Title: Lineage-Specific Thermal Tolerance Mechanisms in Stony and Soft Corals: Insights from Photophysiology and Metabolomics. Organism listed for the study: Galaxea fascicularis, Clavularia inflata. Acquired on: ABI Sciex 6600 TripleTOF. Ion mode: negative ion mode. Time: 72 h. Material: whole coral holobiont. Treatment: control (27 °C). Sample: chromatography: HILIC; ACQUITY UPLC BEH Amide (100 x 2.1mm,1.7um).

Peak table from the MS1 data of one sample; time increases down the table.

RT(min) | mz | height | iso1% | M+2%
2.73 | 157.908 | 7.1e6 | 13 | 30
2.73 | 925.564 | 3.2e6 | 49 | 44
2.73 | 168.914 | 2.6e6 | - | -
2.73 | 1007.514 | 2.0e6 | 49 | -
2.73 | 919.519 | 1.3e6 | - | -
2.73 | 983.512 | 1.3e6 | - | -
2.73 | 985.524 | 1.1e6 | 38 | -
2.73 | 150.861 | 1.1e6 | - | -
2.73 | 182.930 | 1.0e6 | - | -
2.73 | 206.822 | 7.3e5 | - | -
2.73 | 556.223 | 7.2e5 | - | -
2.74 | 96.922 | 4.0e6 | - | -
2.74 | 923.550 | 3.2e6 | 50 | -
2.74 | 483.310 | 2.6e6 | - | -
2.74 | 921.534 | 2.1e6 | 51 | -
2.74 | 1009.526 | 1.8e6 | - | -
2.74 | 155.046 | 9.1e5 | - | -
2.75 | 134.047 | 1.4e7 | 6 | -
2.75 | 204.825 | 1.3e6 | - | -
2.76 | 246.021 | 1.1e7 | 9 | 37
2.76 | 469.294 | 4.9e6 | - | -
2.76 | 1025.522 | 2.6e6 | 60 | 45
2.76 | 108.902 | 2.1e6 | - | -
2.76 | 1023.510 | 1.7e6 | 67 | -
2.76 | 110.899 | 1.5e6 | - | -
2.76 | 981.497 | 1.0e6 | - | -
2.76 | 340.115 | 1.0e6 | - | -
2.76 | 897.534 | 8.4e5 | - | -
2.76 | 401.157 | 7.7e5 | - | -
2.76 | 445.149 | 7.6e5 | - | -
2.76 | 212.112 | 7.2e5 | - | -
2.77 | 363.983 | 1.2e6 | - | -
2.77 | 1001.516 | 8.7e5 | - | -
2.77 | 660.461 | 8.5e5 | - | -
2.77 | 710.454 | 8.4e5 | - | -
2.80 | 83.025 | 1.4e7 | - | -
2.80 | 417.152 | 3.7e6 | 21 | -
2.80 | 511.075 | 2.8e6 | 32 | 84
2.80 | 593.256 | 2.4e6 | - | -
2.80 | 1010.529 | 1.1e6 | 75 | 38
2.80 | 466.149 | 9.1e5 | - | -
2.80 | 997.490 | 8.7e5 | - | -
2.80 | 182.938 | 6.8e5 | - | -
2.81 | 613.229 | 2.7e6 | 45 | 52
2.81 | 999.506 | 1.5e6 | 62 | -
2.81 | 649.207 | 1.3e6 | - | -
2.81 | 651.205 | 1.1e6 | - | -
2.81 | 181.033 | 9.3e5 | - | -
2.81 | 257.078 | 9.1e5 | - | -
2.83 | 243.062 | 9.0e6 | 11 | -
2.83 | 360.095 | 1.5e6 | - | -
2.83 | 86.001 | 6.8e5 | - | -
2.85 | 673.171 | 1.9e6 | 58 | 56
2.86 | 194.046 | 2.8e6 | - | -
2.86 | 497.660 | 8.9e5 | - | -
2.86 | 125.946 | 6.9e5 | - | -
2.87 | 91.030 | 5.7e6 | - | -
2.87 | 527.254 | 4.5e6 | - | -
2.87 | 270.110 | 1.5e6 | - | -
2.87 | 716.177 | 1.5e6 | 42 | 54
2.87 | 243.099 | 1.0e6 | - | -
2.88 | 678.415 | 1.1e7 | 41 | 40
2.88 | 186.041 | 8.6e6 | 9 | -
2.88 | 75.009 | 7.0e6 | - | -
2.88 | 409.311 | 2.8e6 | 27 | -
2.88 | 589.363 | 1.7e6 | - | -
2.88 | 173.005 | 1.6e6 | - | -
2.89 | 177.041 | 1.1e7 | 7 | -
2.89 | 628.422 | 7.4e6 | 50 | 10
2.89 | 658.172 | 5.5e6 | 51 | 48
2.89 | 171.008 | 5.5e6 | - | -
2.89 | 204.051 | 4.4e6 | - | -
2.89 | 360.039 | 3.9e6 | - | -
2.89 | 84.009 | 3.8e6 | - | -
2.89 | 213.017 | 3.7e6 | - | -
2.89 | 136.028 | 2.5e6 | - | -
2.89 | 453.334 | 1.9e6 | - | -
2.89 | 722.319 | 1.9e6 | 38 | 39
2.89 | 215.014 | 1.3e6 | - | -
2.89 | 228.954 | 1.2e6 | - | -
2.89 | 1052.015 | 1.2e6 | - | -
2.89 | 521.147 | 1.2e6 | - | -
2.89 | 219.081 | 1.1e6 | - | -
2.89 | 720.301 | 1.0e6 | - | -
2.89 | 230.951 | 8.4e5 | - | -
2.89 | 369.228 | 7.7e5 | - | -
2.89 | 325.202 | 7.2e5 | - | -
2.89 | 286.913 | 7.0e5 | - | -
2.89 | 192.977 | 6.9e5 | - | -
2.89 | 281.162 | 6.8e5 | - | -
2.90 | 197.808 | 3.4e6 | - | -
2.90 | 195.811 | 2.6e6 | - | -
2.90 | 199.805 | 1.3e6 | - | -
2.90 | 403.262 | 1.2e6 | - | -
2.90 | 560.166 | 1.1e6 | - | -
2.90 | 238.036 | 1.1e6 | - | -
2.90 | 435.118 | 9.9e5 | - | -
2.90 | 839.004 | 9.6e5 | - | -
2.90 | 301.104 | 9.2e5 | - | -
2.90 | 249.028 | 8.7e5 | - | -
2.90 | 462.990 | 8.3e5 | - | -
2.90 | 691.301 | 8.3e5 | - | -
2.91 | 193.979 | 2.1e6 | - | -
2.93 | 544.224 | 8.2e5 | - | -
2.93 | 694.003 | 7.9e5 | - | -
2.93 | 542.225 | 7.6e5 | - | -
2.94 | 253.029 | 3.8e6 | - | -
2.94 | 178.927 | 7.5e5 | - | -
2.94 | 229.083 | 7.5e5 | - | -
2.94 | 297.019 | 6.8e5 | - | -
2.95 | 144.870 | 1.1e7 | - | -
2.95 | 405.278 | 4.2e6 | 24 | -
2.95 | 140.976 | 3.5e6 | - | -
2.95 | 173.009 | 3.4e6 | - | -
2.95 | 345.130 | 2.3e6 | - | -
2.95 | 197.973 | 1.4e6 | - | -
2.95 | 391.262 | 9.3e5 | - | -
2.95 | 944.013 | 9.2e5 | - | -
2.95 | 328.484 | 8.6e5 | - | -
2.95 | 256.094 | 7.8e5 | - | -
2.95 | 449.133 | 7.7e5 | - | -
2.96 | 129.019 | 1.1e7 | 6 | -
2.96 | 142.973 | 3.4e6 | - | -
2.96 | 85.030 | 3.3e6 | - | -
2.96 | 72.943 | 3.0e6 | - | -
2.96 | 424.931 | 2.2e6 | - | -
2.96 | 87.973 | 1.7e6 | - | -
2.96 | 378.943 | 1.7e6 | - | -
2.96 | 376.945 | 1.5e6 | - | -
2.96 | 89.970 | 1.5e6 | - | -
2.96 | 838.007 | 1.2e6 | - | -
2.96 | 147.030 | 9.5e5 | - | -
2.96 | 181.062 | 8.0e5 | - | -
2.96 | 980.681 | 7.4e5 | - | -
2.97 | 389.210 | 2.2e6 | - | -
2.97 | 309.207 | 1.5e6 | - | -
2.97 | 498.991 | 9.0e5 | - | -
2.97 | 330.481 | 8.9e5 | - | -
2.97 | 359.146 | 8.8e5 | - | -
2.97 | 411.179 | 7.7e5 | - | -
2.97 | 695.335 | 7.6e5 | - | -
2.97 | 695.999 | 6.8e5 | - | -
2.98 | 659.157 | 2.9e6 | 38 | 49
2.98 | 115.004 | 1.1e6 | - | -
2.98 | 946.010 | 8.4e5 | 91 | -
2.99 | 657.140 | 1.6e6 | - | -
2.99 | 390.050 | 1.2e6 | - | -
2.99 | 694.668 | 8.9e5 | - | -
2.99 | 980.015 | 7.4e5 | - | -
2.99 | 658.242 | 7.4e5 | - | -
2.99 | 198.954 | 6.9e5 | - | -
3.00 | 75.009 | 9.3e6 | - | -
3.00 | 486.250 | 4.3e6 | 31 | -
3.00 | 552.310 | 3.9e6 | 32 | -
3.00 | 620.381 | 3.7e6 | 42 | -
3.00 | 283.243 | 2.1e6 | - | -
3.00 | 508.377 | 1.9e6 | - | -
3.00 | 654.295 | 1.9e6 | 48 | 55
3.00 | 429.298 | 1.7e6 | - | -
3.00 | 706.237 | 1.6e6 | 47 | 93
3.00 | 603.366 | 1.4e6 | 44 | -
3.00 | 302.066 | 1.3e6 | - | -
3.00 | 692.257 | 1.1e6 | - | -
3.00 | 284.078 | 1.1e6 | - | -
3.00 | 558.371 | 1.0e6 | - | -
3.00 | 981.346 | 1.0e6 | - | -
3.00 | 656.246 | 9.4e5 | - | -
3.00 | 690.260 | 7.4e5 | - | -
3.00 | 502.245 | 7.0e5 | - | -
3.01 | 501.286 | 1.1e7 | 33 | -
3.01 | 602.303 | 4.1e6 | 34 | 41
3.01 | 465.299 | 2.8e6 | 29 | -
3.01 | 138.020 | 2.3e6 | - | -
3.01 | 165.031 | 1.9e6 | - | -
3.01 | 144.970 | 1.2e6 | - | -
3.01 | 287.054 | 1.2e6 | - | -
3.01 | 632.312 | 1.1e6 | - | -
3.01 | 837.341 | 9.9e5 | - | -
3.01 | 840.003 | 8.9e5 | - | -
3.01 | 695.305 | 8.7e5 | - | -
3.01 | 499.657 | 8.3e5 | - | -
3.01 | 577.302 | 8.2e5 | - | -
3.01 | 838.672 | 7.3e5 | - | -
3.01 | 1050.686 | 6.9e5 | - | -
3.02 | 128.010 | 2.9e6 | - | -
3.02 | 195.976 | 2.8e6 | - | -
3.02 | 219.081 | 8.8e5 | - | -
3.04 | 196.062 | 1.8e6 | - | -
3.04 | 360.095 | 1.6e6 | - | -
3.05 | 174.041 | 1.3e7 | 6 | -
3.05 | 70.946 | 3.5e6 | - | -
3.05 | 153.032 | 1.5e6 | - | -
3.05 | 130.051 | 1.4e6 | - | -
3.05 | 283.040 | 9.6e5 | - | -
3.06 | 483.310 | 2.5e6 | 30 | -
3.07 | 112.999 | 8.2e6 | - | -
3.07 | 331.115 | 3.4e6 | - | -
3.07 | 251.079 | 2.7e6 | - | -
3.07 | 253.047 | 9.0e5 | - | -
3.07 | 329.483 | 8.9e5 | - | -
3.07 | 429.154 | 8.2e5 | - | -
3.07 | 225.052 | 6.8e5 | - | -
3.08 | 551.244 | 6.9e6 | 31 | -
3.08 | 253.029 | 3.3e6 | - | -
3.08 | 132.868 | 3.1e6 | - | -
3.08 | 134.865 | 2.3e6 | - | -
3.08 | 136.863 | 9.9e5 | - | -
3.08 | 355.984 | 9.8e5 | - | -
3.09 | 101.024 | 1.3e7 | - | -
3.09 | 112.015 | 4.8e6 | - | -
3.09 | 88.004 | 4.1e6 | - | -
3.09 | 73.029 | 1.7e6 | - | -
3.09 | 115.040 | 1.2e6 | - | -
3.09 | 145.015 | 1.0e6 | - | -
3.10 | 94.925 | 8.8e6 | - | -
3.10 | 474.344 | 7.3e6 | 28 | -
3.10 | 524.336 | 4.9e6 | 37 | 33
3.10 | 552.310 | 3.5e6 | 34 | -
3.10 | 558.238 | 3.4e6 | 43 | 88
3.10 | 179.032 | 3.1e6 | - | -
3.10 | 522.273 | 3.0e6 | - | -
3.10 | 574.215 | 2.6e6 | - | -
3.10 | 602.303 | 2.0e6 | - | -
3.10 | 576.213 | 1.9e6 | - | -
3.10 | 161.036 | 9.5e5 | - | -
3.10 | 138.031 | 9.1e5 | - | -
3.10 | 142.051 | 7.1e5 | - | -
3.11 | 180.016 | 1.4e7 | - | -
3.11 | 232.971 | 1.2e7 | 14 | 52
3.11 | 500.279 | 7.3e6 | 29 | -
3.11 | 100.004 | 2.5e6 | - | -
3.11 | 297.040 | 1.8e6 | - | -
3.11 | 139.897 | 1.5e6 | - | -
3.11 | 361.125 | 1.2e6 | - | -
3.11 | 137.011 | 1.1e6 | - | -
3.11 | 259.990 | 1.0e6 | - | -
3.11 | 89.024 | 9.4e5 | - | -
3.11 | 137.892 | 7.9e5 | - | -
3.11 | 111.031 | 6.9e5 | - | -
3.12 | 155.911 | 1.2e7 | - | -
3.12 | 157.908 | 1.0e7 | 17 | 29
3.12 | 87.009 | 9.1e6 | - | -
3.12 | 136.892 | 5.7e6 | - | -
3.12 | 112.015 | 5.3e6 | - | -
3.12 | 98.025 | 4.5e6 | - | -
3.12 | 273.939 | 3.8e6 | - | -
3.12 | 275.936 | 2.7e6 | - | -
3.12 | 156.912 | 2.7e6 | - | -
3.12 | 180.924 | 2.2e6 | - | -
3.12 | 118.965 | 2.0e6 | - | -
3.12 | 114.020 | 1.7e6 | - | -
3.12 | 127.015 | 1.5e6 | - | -
3.12 | 123.902 | 1.3e6 | - | -
3.12 | 86.001 | 1.2e6 | - | -
3.12 | 229.971 | 1.2e6 | - | -
3.12 | 112.923 | 1.2e6 | - | -
3.12 | 207.943 | 1.0e6 | - | -
3.12 | 159.845 | 8.3e5 | - | -
3.12 | 125.900 | 6.9e5 | - | -
3.14 | 99.020 | 1.3e7 | - | -
3.14 | 182.930 | 3.2e6 | - | -
3.14 | 176.981 | 2.8e6 | 13 | 56
3.14 | 192.959 | 2.8e6 | - | -
3.14 | 152.937 | 2.6e6 | - | -
3.14 | 178.927 | 2.4e6 | - | -
3.14 | 168.914 | 2.0e6 | - | -
3.14 | 154.934 | 1.9e6 | - | -
3.14 | 205.946 | 1.6e6 | - | -
3.14 | 169.834 | 1.6e6 | - | -
3.14 | 170.911 | 1.5e6 | - | -
3.14 | 184.927 | 1.3e6 | - | -
3.14 | 230.997 | 1.2e6 | - | -
3.14 | 227.997 | 1.0e6 | - | -
3.14 | 161.842 | 8.8e5 | - | -
3.14 | 163.840 | 7.8e5 | - | -
3.14 | 94.005 | 7.1e5 | - | -
3.14 | 139.051 | 6.9e5 | - | -
3.15 | 103.015 | 5.2e6 | - | -
3.15 | 436.284 | 2.2e6 | - | -
3.15 | 246.990 | 1.5e6 | - | -
3.15 | 522.394 | 1.3e6 | - | -
3.15 | 209.082 | 1.1e6 | - | -
3.15 | 167.837 | 1.0e6 | - | -
3.15 | 248.987 | 1.0e6 | - | -
3.15 | 171.832 | 9.7e5 | - | -
3.16 | 279.970 | 2.5e6 | - | -
3.16 | 153.067 | 2.2e6 | - | -
3.16 | 226.972 | 1.5e6 | - | -
3.16 | 256.946 | 1.1e6 | - | -
3.16 | 136.976 | 1.0e6 | - | -
3.17 | 226.072 | 9.7e6 | 11 | -
3.17 | 89.015 | 3.5e6 | 10 | -
3.17 | 508.378 | 2.8e6 | - | -
3.17 | 303.233 | 2.5e6 | - | -
3.17 | 412.986 | 2.4e6 | - | -
3.17 | 292.973 | 2.4e6 | - | -
3.17 | 216.987 | 2.2e6 | - | -
3.17 | 118.041 | 2.1e6 | - | -
3.17 | 655.519 | 2.1e6 | 37 | -
3.17 | 434.968 | 1.4e6 | - | -
3.17 | 94.030 | 1.1e6 | - | -
3.17 | 268.929 | 1.1e6 | - | -
3.17 | 582.414 | 9.9e5 | - | -
3.17 | 155.866 | 9.8e5 | - | -
3.17 | 428.964 | 9.2e5 | - | -
3.17 | 110.961 | 8.9e5 | - | -
3.17 | 275.202 | 7.8e5 | - | -
3.17 | 124.004 | 7.5e5 | - | -
3.18 | 107.025 | 1.5e7 | 5 | -
3.18 | 99.020 | 1.3e7 | - | -
3.18 | 151.015 | 1.1e7 | 6 | -
3.18 | 91.030 | 1.1e7 | - | -
3.18 | 82.041 | 5.1e6 | - | -
3.18 | 276.995 | 3.6e6 | 17 | 14
3.18 | 153.869 | 1.3e6 | - | -
3.18 | 86.025 | 1.2e6 | - | -
3.18 | 450.945 | 8.3e5 | - | -
3.18 | 283.264 | 7.1e5 | - | -
3.19 | 106.041 | 1.1e7 | - | -
3.19 | 93.009 | 7.5e6 | - | -
3.19 | 105.046 | 2.5e6 | - | -
3.19 | 95.025 | 2.5e6 | - | -
3.19 | 120.057 | 2.4e6 | - | -
3.19 | 97.041 | 1.7e6 | - | -
3.19 | 85.001 | 9.9e5 | - | -
3.20 | 551.384 | 1.2e7 | 30 | 6
3.20 | 75.009 | 9.5e6 | - | -
3.20 | 544.354 | 7.9e6 | 30 | 32
3.20 | 122.036 | 2.3e6 | - | -
3.20 | 423.288 | 1.5e6 | - | -
3.20 | 255.233 | 1.5e6 | - | -
3.20 | 121.041 | 7.5e5 | - | -
3.21 | 135.020 | 5.6e6 | - | -
3.21 | 580.399 | 2.9e6 | 28 | -
3.21 | 627.488 | 2.6e6 | 40 | -
3.21 | 506.362 | 2.4e6 | - | -
3.21 | 476.352 | 1.5e6 | - | -
3.21 | 629.503 | 9.2e5 | - | -
3.21 | 506.326 | 8.5e5 | - | -
3.22 | 480.346 | 1.1e7 | 28 | -
3.22 | 71.014 | 1.0e7 | 7 | -
3.22 | 554.383 | 5.6e6 | 29 | -
3.22 | 108.020 | 4.8e6 | - | -
3.22 | 113.036 | 2.7e6 | - | -
3.22 | 500.279 | 2.6e6 | 25 | -
3.22 | 299.034 | 2.0e6 | - | -
3.22 | 537.368 | 2.0e6 | - | -
3.22 | 462.335 | 1.5e6 | - | -
3.22 | 530.339 | 1.4e6 | - | -
3.22 | 140.047 | 7.2e5 | - | -
3.23 | 82.041 | 5.1e6 | - | -
3.23 | 213.026 | 2.0e6 | - | -
3.23 | 119.036 | 1.9e6 | - | -
3.23 | 229.003 | 1.5e6 | - | -
3.23 | 192.030 | 1.5e6 | - | -
3.23 | 136.052 | 1.1e6 | - | -
3.25 | 79.030 | 7.4e6 | - | -
3.25 | 89.015 | 3.6e6 | - | -
3.25 | 124.052 | 2.6e6 | - | -
3.25 | 115.030 | 7.3e5 | - | -
3.25 | 114.056 | 7.1e5 | - | -
3.26 | 448.320 | 1.5e7 | 26 | -
3.26 | 116.025 | 5.9e6 | - | -
3.26 | 540.368 | 2.3e6 | 25 | -
3.26 | 92.033 | 7.6e5 | - | -
3.26 | 208.000 | 7.4e5 | - | -
3.27 | 478.294 | 5.4e6 | 22 | -
3.27 | 523.352 | 1.0e6 | - | -
3.27 | 85.001 | 9.0e5 | - | -
3.28 | 160.025 | 1.7e6 | - | -
3.28 | 434.304 | 1.1e6 | - | -
3.29 | 115.051 | 2.9e6 | - | -
3.30 | 85.006 | 2.2e6 | - | -
3.31 | 107.036 | 1.8e6 | - | -
3.31 | 164.047 | 8.0e5 | - | -
3.32 | 87.020 | 8.2e6 | - | -
3.32 | 452.315 | 5.9e6 | 23 | -
3.32 | 425.375 | 5.1e6 | 25 | -
3.32 | 671.514 | 3.4e6 | 46 | -
3.32 | 132.057 | 1.1e6 | - | -
3.32 | 143.071 | 7.8e5 | - | -
3.32 | 317.078 | 7.7e5 | - | -
3.35 | 657.498 | 1.2e7 | 43 | 10
3.35 | 411.359 | 2.9e6 | 30 | -
3.35 | 109.041 | 2.7e6 | - | -
3.35 | 195.066 | 1.9e6 | - | -
3.36 | 99.020 | 1.3e7 | - | -
3.36 | 106.041 | 1.1e7 | - | -
3.36 | 438.299 | 1.5e6 | - | -
3.36 | 643.482 | 1.3e6 | 56 | -
3.38 | 397.344 | 9.4e6 | 23 | -
3.38 | 264.055 | 7.5e5 | - | -
3.39 | 480.310 | 8.2e5 | - | -
3.39 | 301.042 | 7.7e5 | - | -
3.40 | 317.019 | 7.0e5 | - | -
3.41 | 907.571 | 2.4e6 | 56 | -
3.42 | 479.326 | 1.0e6 | - | -
3.43 | 85.006 | 2.2e6 | - | -
3.43 | 725.376 | 1.2e6 | - | -
3.43 | 879.540 | 1.1e6 | 41 | -
